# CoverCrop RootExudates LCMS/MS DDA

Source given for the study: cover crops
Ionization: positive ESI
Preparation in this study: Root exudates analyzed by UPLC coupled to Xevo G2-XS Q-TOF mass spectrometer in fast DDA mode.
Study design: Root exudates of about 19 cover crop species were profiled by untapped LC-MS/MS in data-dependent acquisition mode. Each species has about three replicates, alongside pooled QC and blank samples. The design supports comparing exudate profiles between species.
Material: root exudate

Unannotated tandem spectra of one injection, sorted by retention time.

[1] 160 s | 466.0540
moz = np.array([144.0804, 217.0985, 261.0067, 144.0891, 363.1630, 259.9999, 216.1144, 202.9724, 448.2179, 217.1074, 234.1224, 244.1501, 160.9525, 336.0486, 304.0278, 201.9887, 226.1495, 198.1061, 260.9939, 220.0820, 235.1062, 130.9817, 448.1889, 260.1136, 139.0488, 232.0609, 291.0239, 303.1394])
int = np.array([100, 55, 49, 34, 31, 31, 30, 26, 20, 19, 15, 15, 13, 13, 10, 10, 10, 9, 9, 9, 8, 8, 8, 8, 8, 7, 7, 7])

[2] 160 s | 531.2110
moz = np.array([120.0812, 221.0939, 146.0609, 127.0897, 219.1553, 129.1001, 350.1710, 245.1289, 127.0834, 251.0980, 222.0983, 121.0855, 182.0803, 346.6746, 350.1454, 515.1952, 187.1105, 231.1203, 219.1456, 118.0653, 275.1361, 275.1106, 391.1337, 223.0299, 474.1809, 251.1151, 513.1818, 229.1597])
int = np.array([100, 54, 28, 13, 9, 8, 7, 7, 6, 6, 5, 5, 5, 5, 5, 5, 4, 4, 4, 4, 4, 3, 3, 3, 3, 3, 3, 3])

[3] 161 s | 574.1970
moz = np.array([221.0899, 221.1027, 120.0828, 279.1380, 177.0994, 393.1483, 146.0656, 318.1068, 292.1266, 129.1056, 145.0569, 129.0690, 431.7002, 130.0645, 267.1321, 129.1117, 244.0976, 279.1232, 164.0709, 442.1942, 530.2040, 428.2912, 281.0959, 496.2292, 271.1068, 240.1063, 369.1870, 173.0574])
int = np.array([100, 54, 52, 26, 22, 21, 21, 14, 14, 14, 13, 12, 12, 11, 11, 10, 10, 10, 10, 10, 10, 10, 9, 9, 9, 9, 8, 8])

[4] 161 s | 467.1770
moz = np.array([144.0821, 217.0987, 261.0049, 145.0815, 120.0806, 157.0591, 158.9750, 218.0976, 176.1112, 145.0883, 177.0951, 188.0656, 210.1325, 110.0740, 320.1375, 90.0571, 206.0498, 392.0987, 249.1280, 299.1096, 195.0800, 281.1514, 403.7366, 215.1130, 120.0892, 156.0670, 378.2374, 404.1931])
int = np.array([100, 55, 11, 7, 5, 5, 4, 4, 4, 4, 4, 4, 4, 4, 4, 4, 4, 4, 3, 3, 3, 3, 3, 3, 3, 3, 3, 3])

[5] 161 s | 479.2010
moz = np.array([273.0840, 479.2037, 215.1172, 215.0394, 362.1208, 229.1328, 171.0531, 258.1099, 274.0960, 143.0912, 247.1458, 217.0900, 204.0170, 387.2197, 233.1130, 177.0959, 157.0579, 114.0649, 136.0614, 208.0743, 317.0853, 217.1016, 462.2452, 202.0755, 130.0681, 180.0173, 300.1137, 272.1327])
int = np.array([100, 30, 28, 26, 23, 23, 22, 22, 19, 19, 18, 17, 16, 15, 15, 15, 15, 14, 14, 14, 14, 13, 13, 12, 12, 12, 12, 12])

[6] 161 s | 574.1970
moz = np.array([221.0965, 129.1061, 120.0828, 393.1425, 280.1418, 442.1936, 274.1249, 360.1909, 530.2366, 221.0853, 271.1350, 574.1995, 318.1204, 146.0695, 476.1921, 177.1027, 434.1238, 145.0592, 160.1222, 185.0792, 447.7052, 531.2801, 372.1490, 136.0792, 306.1692, 375.1599, 154.1211, 322.1412])
int = np.array([100, 76, 69, 68, 67, 46, 42, 39, 37, 35, 34, 32, 32, 30, 29, 29, 29, 28, 27, 27, 27, 27, 26, 23, 23, 23, 23, 21])

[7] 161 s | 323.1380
moz = np.array([190.0994, 172.0863, 198.0634, 145.0790, 104.1097, 173.1014, 135.0856, 120.0863, 124.0787, 103.0537, 70.0652, 278.1479, 172.1150, 112.0761, 305.1561, 136.0410, 184.0729, 133.0792, 105.0737, 149.0195, 260.1628, 144.0490, 242.0990, 172.1077, 123.0829, 158.0975, 242.0818, 265.1143])
int = np.array([100, 74, 50, 48, 46, 43, 42, 41, 40, 39, 38, 37, 35, 34, 32, 29, 28, 28, 27, 26, 23, 22, 22, 22, 22, 22, 22, 22])

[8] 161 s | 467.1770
moz = np.array([144.0821, 217.0998, 145.0823, 218.1008, 206.0534, 260.9981, 229.1572, 157.0596, 220.1219, 242.0936, 449.2284, 215.1120, 110.0730, 143.0860, 237.1111, 145.0755, 450.2165, 450.2369, 450.2923, 405.1259, 451.1830, 216.1226, 450.1528, 258.1472, 172.1119, 273.0868, 120.0803, 410.1320])
int = np.array([100, 62, 10, 8, 6, 5, 5, 4, 4, 4, 3, 3, 3, 3, 3, 3, 3, 3, 3, 3, 3, 3, 3, 3, 3, 3, 2, 2])

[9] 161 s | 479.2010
moz = np.array([273.0820, 479.1960, 144.0877, 215.1138, 144.0762, 440.1938, 229.0581, 177.0953, 229.1526, 114.0752, 217.0862, 345.6646, 116.0757, 255.0798, 400.2167, 218.0861, 420.1320, 348.1247, 128.0813, 342.0665, 347.1173, 297.1501, 129.0492, 242.1251, 302.0403, 315.1025, 463.1419, 227.1124])
int = np.array([100, 36, 32, 29, 24, 21, 19, 18, 17, 17, 16, 16, 16, 15, 15, 15, 15, 13, 13, 13, 13, 13, 12, 12, 12, 12, 12, 11])

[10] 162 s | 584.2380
moz = np.array([566.2452, 228.1602, 567.2514, 229.1681, 390.2148, 217.1082])
int = np.array([100, 39, 22, 5, 3, 2])

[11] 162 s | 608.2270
moz = np.array([246.1157, 409.1686, 270.1147, 264.1266, 554.2064, 555.2177, 409.1557, 524.2060, 343.1328, 247.1147, 373.1411, 198.0922, 228.1007, 361.1453, 228.1099, 290.0997, 391.1538, 146.0609, 271.1200, 265.1281, 491.1842, 343.1183, 572.2247, 303.1212, 410.1616, 220.1005, 144.0658, 272.0938])
int = np.array([100, 95, 91, 68, 53, 51, 48, 44, 43, 36, 31, 30, 30, 28, 27, 27, 27, 26, 25, 24, 19, 19, 17, 17, 16, 16, 16, 16])

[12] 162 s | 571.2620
moz = np.array([409.2419, 553.3074, 246.1162, 553.2034, 396.1508, 439.2660, 554.2640, 554.1860, 279.1365, 424.1491, 287.1201, 457.2863, 526.1787, 209.1324, 536.1529, 363.1693, 409.2205, 228.1073, 554.2350, 226.0833, 507.2151, 251.0847, 430.1403, 410.2437, 245.1322, 130.0993, 440.2445, 490.2178])
int = np.array([100, 54, 49, 46, 45, 43, 40, 36, 36, 35, 32, 32, 32, 32, 32, 30, 30, 29, 29, 29, 27, 27, 27, 27, 26, 25, 24, 24])

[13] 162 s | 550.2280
moz = np.array([532.2478, 532.2299, 391.1257, 226.1463, 533.2413, 550.2220, 229.0681, 115.0437, 229.0789, 282.0558, 392.1340, 205.0940, 217.1006, 247.0872, 280.1378, 467.5403, 293.2055, 144.0781, 85.0291, 497.2898, 343.1489, 351.1332, 134.0570, 259.0426, 529.2327, 335.2096, 359.1371, 346.1528])
int = np.array([100, 55, 34, 27, 24, 16, 13, 12, 11, 10, 9, 9, 9, 8, 7, 7, 7, 7, 7, 6, 6, 6, 6, 6, 5, 5, 5, 5])

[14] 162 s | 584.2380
moz = np.array([566.2454, 228.1603, 567.2479, 390.2160, 141.0203, 229.1614])
int = np.array([100, 36, 23, 5, 2, 2])

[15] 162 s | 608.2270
moz = np.array([409.1666, 228.1010, 246.1125, 270.1147, 264.1250, 343.1272, 373.1426, 228.1109, 120.0832, 265.1226, 554.2148, 524.2101, 410.1672, 198.0903, 247.1192, 361.1424, 290.1008, 265.1114, 246.1251, 229.1038, 238.1102, 146.0654, 572.2321, 259.1089, 182.0892, 228.1246, 272.0926, 303.1223])
int = np.array([100, 92, 83, 79, 63, 34, 33, 31, 29, 28, 27, 26, 25, 23, 20, 18, 18, 16, 15, 13, 12, 12, 11, 11, 11, 10, 10, 10])

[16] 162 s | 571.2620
moz = np.array([571.2536, 246.1072, 343.1969, 409.2305, 554.2426, 217.0953, 157.0753, 215.1139, 553.2432, 554.1855, 410.1119, 86.0973, 387.1554, 333.1852, 373.1494, 194.0858, 262.1387, 364.1520, 295.1136, 430.2499, 445.1750, 165.0598, 364.1053, 259.1015, 530.7147, 126.0961, 321.0345, 422.2124])
int = np.array([100, 34, 32, 29, 28, 28, 27, 27, 25, 25, 25, 25, 24, 23, 23, 23, 23, 23, 23, 22, 22, 22, 22, 21, 21, 20, 20, 20])

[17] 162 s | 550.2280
moz = np.array([532.2334, 532.2540, 226.1448, 391.1278, 533.2636, 257.0278, 193.9658, 533.2386, 388.1451, 116.0704, 142.1242, 533.2198, 217.0910, 357.2087, 386.1874, 532.2897, 229.0691, 392.1302, 247.0731, 452.2164, 408.2487, 249.1104, 375.1328, 431.0769, 339.2510, 144.0868, 460.1777, 215.1198])
int = np.array([100, 78, 36, 33, 30, 17, 17, 14, 10, 9, 9, 8, 8, 8, 7, 7, 7, 7, 6, 6, 6, 6, 6, 6, 6, 6, 6, 5])

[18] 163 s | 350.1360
moz = np.array([100.1128, 175.0915, 269.0853, 177.1026, 268.0772, 260.1273, 83.0892, 154.0547, 144.0526, 146.0993, 119.0693, 121.0281, 250.0643, 272.1895, 96.0867, 246.1581, 118.0512, 138.1093, 167.0839, 305.1663, 332.1292, 100.1193, 120.0803, 157.0850, 112.0810, 188.1158, 215.1185, 292.1399])
int = np.array([100, 72, 36, 33, 33, 31, 31, 30, 25, 25, 24, 24, 24, 24, 23, 22, 22, 22, 22, 22, 21, 21, 19, 19, 19, 18, 18, 18])

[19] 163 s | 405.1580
moz = np.array([232.0620, 388.2066, 387.2130, 278.0941, 387.1840, 157.0574, 162.0803, 208.0620, 214.1497, 388.1437, 160.0692, 200.0372, 174.0861, 276.1300, 363.2401, 262.1102, 116.0710, 244.1587, 182.1139, 219.1427, 230.0976, 229.1338, 112.0562, 216.1364, 109.0382, 114.0682, 86.0435, 304.1999])
int = np.array([100, 75, 35, 34, 33, 31, 29, 28, 27, 23, 23, 22, 19, 19, 18, 18, 18, 17, 17, 17, 17, 17, 16, 16, 16, 15, 15, 15])

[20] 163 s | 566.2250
moz = np.array([228.1602, 548.2426, 217.0993, 387.2279, 390.2176, 382.1518, 305.0450, 141.0168, 549.2227, 523.1912, 176.0881, 391.2200, 144.0789, 549.2715, 261.1544, 549.2452, 255.1109, 477.2394, 372.1668, 405.2129, 122.0328, 235.1108, 287.0252, 367.1443, 270.0110, 435.1561, 144.0872, 212.0659])
int = np.array([100, 22, 9, 8, 7, 7, 6, 6, 5, 5, 5, 5, 5, 5, 5, 4, 4, 4, 4, 4, 4, 4, 4, 4, 4, 4, 4, 4])

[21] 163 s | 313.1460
moz = np.array([295.1675, 94.0290, 168.0706, 142.1232, 95.0890, 109.0645, 136.0754, 150.0622, 157.0757, 253.1401, 177.0796, 107.0505, 168.0601, 213.0941, 157.0996, 130.0591, 185.0964, 140.0658, 220.1523, 225.1307, 227.1001, 254.1458, 192.1148, 250.1355, 84.0472, 195.0720, 231.1023, 231.0761])
int = np.array([100, 50, 45, 44, 37, 37, 36, 35, 35, 31, 29, 28, 27, 27, 27, 26, 26, 25, 24, 24, 24, 23, 22, 22, 22, 21, 21, 21])

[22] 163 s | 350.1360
moz = np.array([100.1110, 268.0793, 100.1179, 175.0861, 250.0854, 250.0715, 269.0835, 108.0599, 189.1194, 135.0813, 265.1310, 118.0530, 160.0753, 269.1075, 219.1182, 155.0926, 258.1400, 140.0866, 123.0789, 191.0864, 172.0802, 188.1060, 158.0536, 149.0260, 280.1699, 138.0748, 275.1461, 83.0882])
int = np.array([100, 72, 56, 42, 33, 31, 28, 26, 26, 22, 22, 22, 22, 20, 19, 18, 17, 17, 17, 16, 16, 16, 16, 16, 16, 15, 15, 15])

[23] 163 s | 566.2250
moz = np.array([228.1600, 229.1584, 548.2308, 549.2441, 244.1519, 549.2062, 549.2791, 391.2251, 538.1813, 215.1169, 102.0597, 299.1702, 240.0938, 385.2144, 210.1495, 235.0898, 534.2126, 346.0692, 366.1616, 158.0721, 177.1011, 286.1789, 144.0791, 308.1127, 229.1688, 127.0449, 116.0783, 180.0554])
int = np.array([100, 20, 17, 11, 9, 8, 8, 8, 8, 7, 7, 7, 7, 7, 7, 7, 7, 6, 6, 6, 6, 6, 6, 5, 5, 5, 5, 5])

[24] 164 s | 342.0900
moz = np.array([110.0737, 160.0400, 102.0554, 279.0817, 178.0901, 74.0628, 260.0770, 112.0747, 237.1128, 283.1505, 297.0748, 241.1475, 130.0614, 108.0557, 160.0710, 110.0962, 114.0542, 150.0928, 235.0974, 158.0763, 196.1342, 164.0806, 166.1192, 178.1316, 226.1538, 112.0487, 142.0639, 126.0466])
int = np.array([100, 67, 31, 26, 25, 19, 19, 18, 17, 17, 17, 17, 16, 15, 14, 13, 13, 12, 12, 12, 12, 12, 12, 12, 12, 11, 10, 10])

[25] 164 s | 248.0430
moz = np.array([123.0194, 186.9918, 115.0062, 110.9739, 202.1287, 110.9818, 91.0529, 106.0667, 213.0238, 144.9794, 166.1000, 213.1051, 202.1415, 115.0132, 91.0115, 126.9677, 188.1047, 114.0103, 105.0733, 88.9980, 96.9968, 161.1177, 83.0839, 230.1243, 145.0954, 160.0788, 169.0145, 165.0843])
int = np.array([100, 24, 24, 21, 21, 16, 15, 13, 12, 12, 12, 11, 11, 11, 11, 11, 10, 10, 10, 9, 9, 9, 9, 9, 9, 9, 9, 8])

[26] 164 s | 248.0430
moz = np.array([123.0196, 110.9756, 166.0870, 144.9831, 202.1235, 115.0074, 160.0659, 91.0546, 149.0821, 154.9653, 161.1164, 220.1322, 202.0988, 132.0789, 201.0440, 231.1155, 146.0859, 189.1555, 118.0639, 93.0134, 186.9986, 95.0601, 107.0103, 143.0090, 103.0509, 150.0508, 176.0759, 145.0856])
int = np.array([100, 21, 18, 15, 13, 13, 11, 10, 9, 9, 9, 8, 8, 8, 8, 8, 8, 7, 7, 7, 7, 7, 6, 6, 6, 6, 6, 6])

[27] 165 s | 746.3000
moz = np.array([728.2982, 729.3020, 746.3104, 228.1608])
int = np.array([100, 31, 25, 17])

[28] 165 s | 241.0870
moz = np.array([149.1091, 135.0914, 121.0744, 133.0816, 177.1035, 147.0937, 181.0987, 163.0928, 134.0797, 121.0859, 141.0636, 163.0834, 224.1109, 93.0777, 133.0711, 205.0960, 134.0891, 150.1104, 194.0985, 138.1017, 81.0537, 182.0754, 108.0699, 127.0582, 212.1145, 193.1473, 180.0848, 122.1029])
int = np.array([100, 89, 55, 53, 37, 35, 25, 24, 23, 23, 22, 22, 22, 20, 20, 19, 19, 19, 19, 18, 16, 16, 15, 13, 13, 12, 11, 11])

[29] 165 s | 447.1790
moz = np.array([215.1149, 259.1207, 114.0676, 387.2213, 215.1302, 177.1001, 274.1185, 238.1201, 244.1547, 406.1730, 96.0544, 376.2103, 325.1039, 96.0609, 114.0745, 259.1315, 74.0259, 128.0676, 404.2517, 205.1140, 301.1519, 236.0714, 430.1092, 403.1941, 183.1262, 86.0990, 198.0818, 216.1247])
int = np.array([100, 37, 33, 31, 28, 21, 20, 15, 13, 12, 12, 11, 11, 10, 10, 10, 10, 10, 10, 10, 9, 9, 9, 9, 9, 9, 9, 9])

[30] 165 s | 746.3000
moz = np.array([728.2980, 729.3016, 746.3078, 228.1581, 390.2124])
int = np.array([100, 32, 23, 10, 3])

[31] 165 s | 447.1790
moz = np.array([215.1147, 387.2241, 114.0667, 384.0924, 259.1253, 328.1896, 286.1837, 431.1818, 429.2335, 284.1256, 307.1255, 301.1497, 388.2209, 259.1148, 201.1313, 157.0513, 229.1040, 232.0617, 385.1580, 209.0930, 112.1149, 387.1646, 300.1337, 72.0815, 224.1390, 294.1790, 215.0848, 216.1254])
int = np.array([100, 27, 20, 18, 12, 12, 12, 11, 10, 10, 10, 9, 9, 9, 8, 8, 8, 8, 8, 7, 7, 7, 7, 7, 7, 7, 6, 6])

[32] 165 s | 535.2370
moz = np.array([144.0837, 217.1010, 273.0890, 290.1641, 499.2254, 517.2335, 307.1736, 214.0891, 394.2313, 518.2313, 143.0843, 268.1643, 416.1893, 270.1125, 123.0667, 445.6810, 254.1629, 178.0982, 190.1214, 273.1144, 286.1382, 500.1888, 208.1221, 342.2198, 482.2154, 241.1279, 241.9563, 176.0901])
int = np.array([100, 82, 26, 24, 24, 23, 22, 21, 21, 20, 19, 19, 19, 18, 17, 16, 15, 15, 15, 15, 15, 15, 14, 14, 14, 14, 14, 13])

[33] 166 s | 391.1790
moz = np.array([230.1392, 307.1654, 355.1885, 164.1079, 308.1678, 116.0698, 212.1284, 128.0717, 242.1054, 231.1420, 248.1523, 337.1776, 213.1345, 128.1068, 356.1958, 229.1527, 194.0807, 194.1245, 96.0480, 165.1130, 373.2064, 308.1835, 86.0976, 194.1157, 229.1655, 116.0805, 228.1556, 138.0534])
int = np.array([100, 91, 23, 22, 15, 14, 13, 9, 7, 6, 6, 5, 5, 5, 4, 4, 3, 3, 3, 2, 2, 2, 2, 2, 2, 2, 2, 2])

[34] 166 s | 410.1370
moz = np.array([177.1001, 245.0316, 160.0698, 156.0797, 115.0056, 317.1150, 245.0467, 201.0404, 199.0707, 217.0858, 172.0744, 160.0801, 115.0116, 76.0529, 135.0860, 177.1081, 130.0510, 120.0819, 335.1123, 118.0565, 290.1424, 110.0723, 143.0065, 168.9829, 182.0440, 183.0424, 206.0921, 186.9943])
int = np.array([100, 78, 57, 56, 48, 39, 37, 34, 34, 33, 29, 28, 28, 27, 25, 24, 24, 24, 23, 22, 22, 21, 20, 19, 19, 19, 19, 18])

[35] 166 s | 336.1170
moz = np.array([143.0332, 254.0690, 143.0417, 218.0451, 236.0578, 132.0652, 176.0766, 232.0989, 163.0416, 114.0545, 99.0072, 291.1335, 190.0556, 89.0312, 146.0669, 232.0888, 290.1719, 234.1194, 219.0468, 234.1304, 149.0229, 236.0747, 200.0667, 261.0874, 146.0602, 91.0560, 208.1332, 86.0619])
int = np.array([100, 53, 50, 31, 30, 19, 12, 12, 12, 11, 11, 10, 10, 9, 9, 8, 7, 7, 7, 7, 7, 7, 6, 6, 6, 6, 6, 6])

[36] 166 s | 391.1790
moz = np.array([230.1394, 307.1667, 164.1062, 355.1870, 116.0717, 212.1301, 308.1716, 128.0720, 242.1057, 231.1438, 194.1189, 229.1566, 194.0843, 337.1796, 248.1496, 184.0985, 241.1581, 210.1131, 86.0958, 128.1071, 98.0955, 225.1122])
int = np.array([100, 84, 22, 20, 17, 14, 12, 10, 8, 8, 6, 6, 6, 5, 4, 3, 3, 3, 2, 2, 2, 2])

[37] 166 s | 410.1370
moz = np.array([177.0985, 160.0718, 245.0329, 217.0834, 317.1143, 335.1300, 160.0839, 115.0089, 206.0838, 186.9914, 76.0520, 118.0527, 304.1846, 149.0651, 118.0447, 88.0407, 393.1349, 151.1186, 156.0789, 182.0465, 115.0179, 102.0582, 178.1040, 104.0769, 120.0834, 130.0491, 318.1683, 152.0632])
int = np.array([100, 86, 38, 38, 35, 31, 29, 26, 24, 21, 21, 17, 15, 13, 13, 13, 12, 12, 11, 11, 11, 11, 10, 10, 10, 10, 10, 9])

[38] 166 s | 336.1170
moz = np.array([143.0352, 254.0661, 218.0465, 86.0654, 132.0654, 234.1230, 236.0547, 114.0597, 232.0923, 190.0535, 146.0610, 191.0839, 274.1218, 232.1043, 219.0481, 216.1131, 157.0475, 177.1003, 99.0065, 178.0517, 300.1523, 232.1311, 104.1064, 255.0723, 125.0786, 91.0537, 239.1091, 291.1366])
int = np.array([100, 21, 13, 8, 8, 7, 7, 6, 5, 5, 5, 4, 4, 4, 3, 3, 3, 3, 3, 3, 3, 3, 3, 3, 2, 2, 2, 2])

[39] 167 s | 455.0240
moz = np.array([213.0075, 144.0797, 231.0152, 187.0332, 217.1026, 289.0617, 217.0926, 187.0244, 231.0262, 110.9755, 154.9680, 144.0896, 116.0721, 84.0441, 115.0076, 257.0931, 211.1122, 177.1029, 218.1065, 191.0704, 156.0807, 410.1391, 290.0620, 218.0969, 163.0864, 180.0881, 257.1052, 184.0689])
int = np.array([100, 61, 32, 28, 22, 22, 21, 17, 11, 11, 11, 10, 10, 9, 8, 8, 7, 7, 7, 7, 6, 5, 5, 5, 5, 5, 5, 5])

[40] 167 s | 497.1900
moz = np.array([144.0815, 217.0980, 215.1129, 218.0978, 297.1090, 218.1079, 145.0911, 110.0731, 479.2163, 497.1857, 130.0510, 87.1046, 377.0613, 205.0591, 145.0829, 428.6639, 282.1038, 465.2677, 327.6941, 392.1945, 298.1661, 212.1504, 149.0260, 159.0935, 231.1086, 337.1333, 75.0576, 177.1031])
int = np.array([100, 87, 12, 6, 5, 5, 5, 5, 4, 4, 4, 4, 4, 3, 3, 3, 3, 3, 3, 3, 3, 3, 3, 3, 3, 3, 3, 3])

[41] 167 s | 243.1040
moz = np.array([139.0741, 112.1135, 197.1052, 160.1095, 184.0844, 129.0430, 117.0674, 154.0652, 115.0558, 127.0581, 96.0449, 169.0933, 197.0806, 140.0795, 110.1022, 198.1113, 136.1018, 144.0662, 165.1090, 165.1376, 142.0629, 152.0967, 107.0919, 68.0252, 93.0483, 241.0543, 188.0705, 207.1460])
int = np.array([100, 15, 12, 10, 9, 9, 9, 9, 8, 7, 7, 6, 5, 5, 5, 5, 5, 5, 5, 5, 5, 5, 4, 4, 4, 4, 4, 4])

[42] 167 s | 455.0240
moz = np.array([144.0803, 213.0126, 231.0190, 217.0982, 187.0284, 213.0011, 144.0917, 289.0688, 289.0565, 110.9781, 154.9644, 438.2078, 115.0122, 211.1153, 239.1593, 218.1044, 133.0191, 145.0808, 195.0889, 114.0554, 438.2265, 145.0939, 257.0932, 162.0752, 163.0995, 271.0393, 188.0301, 115.0042])
int = np.array([100, 74, 54, 43, 38, 28, 20, 19, 18, 16, 14, 12, 11, 10, 10, 9, 9, 9, 7, 7, 7, 6, 6, 5, 5, 5, 5, 5])

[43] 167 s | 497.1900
moz = np.array([144.0810, 217.0981, 145.0864, 368.1307, 218.0982, 100.1141, 149.0777, 497.1850, 437.1857, 177.0975, 156.0854, 158.0640, 480.1826, 251.1013, 257.0990, 110.0700, 218.1121, 215.1128, 231.1110, 108.0577, 272.0984, 480.1988, 437.2399, 244.0753, 261.1292, 124.0658, 247.0323, 165.1420])
int = np.array([100, 77, 15, 9, 7, 5, 5, 5, 5, 5, 4, 4, 4, 4, 4, 3, 3, 3, 3, 3, 3, 3, 3, 2, 2, 2, 2, 2])

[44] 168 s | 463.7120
moz = np.array([215.1131, 110.0729, 114.0664, 384.1921, 375.6946, 384.2080, 96.0584, 215.1271, 353.1752, 325.1545, 177.1013, 164.0848, 120.0810, 263.1719, 362.1880, 93.0479, 353.0987, 167.0976, 186.0220, 342.1591, 195.0845, 290.1511, 157.0531, 251.0777, 138.0555, 385.1846, 258.1552, 265.0927])
int = np.array([100, 93, 34, 19, 17, 16, 15, 14, 11, 11, 10, 10, 10, 10, 10, 10, 10, 9, 9, 9, 9, 9, 9, 8, 8, 8, 8, 8])

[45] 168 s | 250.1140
moz = np.array([168.0664, 132.0814, 204.1387, 162.1316, 121.0895, 117.0583, 169.0967, 134.0637, 160.1142, 133.0650, 205.1354, 186.1283, 68.0516, 105.0708, 162.1237, 122.0654, 130.0643, 108.0469, 124.0372, 145.0808, 168.1014, 150.0563, 107.0895, 91.0588, 94.0639, 208.0521, 232.1336, 146.0974])
int = np.array([100, 49, 40, 38, 29, 28, 25, 22, 22, 21, 19, 18, 17, 16, 15, 14, 14, 13, 13, 13, 13, 12, 12, 12, 10, 10, 10, 10])

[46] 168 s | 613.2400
moz = np.array([217.0979, 144.0812, 218.0995, 188.0676, 289.0574, 482.1937, 177.0959, 579.3087, 596.2504, 379.1252, 498.2741, 259.1173, 496.6843, 605.3332, 145.0815, 274.1524, 130.0616, 261.0857, 506.1789, 451.2448, 434.2251, 502.7162, 570.2335, 409.1350, 466.8313, 240.1688, 268.0787, 145.0976])
int = np.array([100, 79, 14, 6, 5, 4, 4, 4, 4, 4, 3, 3, 3, 3, 3, 3, 3, 3, 3, 3, 3, 3, 3, 3, 3, 3, 3, 3])

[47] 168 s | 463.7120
moz = np.array([110.0722, 215.1139, 241.1310, 232.0617, 375.1977, 110.0817, 365.0755, 132.0764, 118.0503, 384.1858, 251.1623, 114.0666, 373.1798, 260.0956, 348.2096, 362.1922, 380.2251, 185.0951, 407.1825, 407.2045, 219.0760, 257.1057, 144.0800, 232.0530, 362.6848, 325.2104, 162.1069, 419.1489])
int = np.array([100, 85, 17, 16, 13, 13, 12, 12, 11, 11, 11, 10, 10, 9, 9, 9, 9, 9, 8, 8, 7, 7, 7, 7, 7, 7, 7, 7])

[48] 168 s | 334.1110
moz = np.array([160.0395, 84.0812, 213.0133, 161.0429, 181.0972, 133.0785, 271.1108, 201.1321, 188.0726, 154.9624, 225.1129, 258.1012, 126.0556, 204.0912, 226.1295, 298.1316, 299.1276, 234.0797, 139.1198, 105.0396, 212.1092, 187.0333, 231.1002, 252.0854, 120.0488, 235.1194, 253.0954, 317.1678])
int = np.array([100, 25, 11, 7, 7, 6, 4, 4, 4, 4, 4, 4, 3, 3, 3, 3, 3, 3, 3, 3, 3, 3, 3, 3, 3, 3, 3, 2])

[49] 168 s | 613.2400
moz = np.array([217.0976, 144.0812, 145.0867, 218.0976, 523.2286, 307.0967, 218.1067, 595.2844, 299.2109, 468.1440, 462.0913, 240.1616, 220.0656, 419.1229, 145.0921, 363.0928, 264.1243, 318.1252, 444.2270, 448.2378, 135.0705, 220.1420, 271.1470, 364.1322, 495.1556])
int = np.array([100, 39, 6, 6, 4, 4, 4, 4, 3, 3, 3, 3, 3, 2, 2, 2, 2, 2, 2, 2, 2, 2, 2, 2, 2])

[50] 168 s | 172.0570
moz = np.array([128.0507, 103.0543, 145.0789, 130.0646, 155.0580, 155.0670, 117.0578, 118.0675, 101.0397, 144.0788, 77.0379, 129.0435, 129.0706, 129.0573, 131.0711, 116.0563, 129.0495, 132.0824, 158.0834, 104.0525, 143.0751, 115.0549, 127.0557, 157.0699, 156.0687, 126.0332])
int = np.array([100, 42, 23, 16, 15, 15, 10, 7, 7, 6, 6, 6, 5, 5, 4, 4, 4, 4, 3, 3, 3, 3, 2, 2, 2, 2])

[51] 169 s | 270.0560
moz = np.array([116.0112, 121.0646, 103.0563, 213.0063, 110.9787, 154.9656, 211.1857, 189.0784, 112.0798, 107.0525, 110.0733, 155.0594, 94.0697, 227.1304, 121.0718, 122.0674, 252.1680, 128.0706, 193.0987, 110.0594, 129.1082, 252.0958, 187.0270, 172.9732, 103.0466, 188.0970, 112.0731, 156.0870])
int = np.array([100, 74, 54, 42, 40, 40, 35, 29, 24, 24, 24, 24, 23, 19, 18, 18, 18, 17, 15, 15, 15, 15, 14, 13, 13, 13, 13, 12])
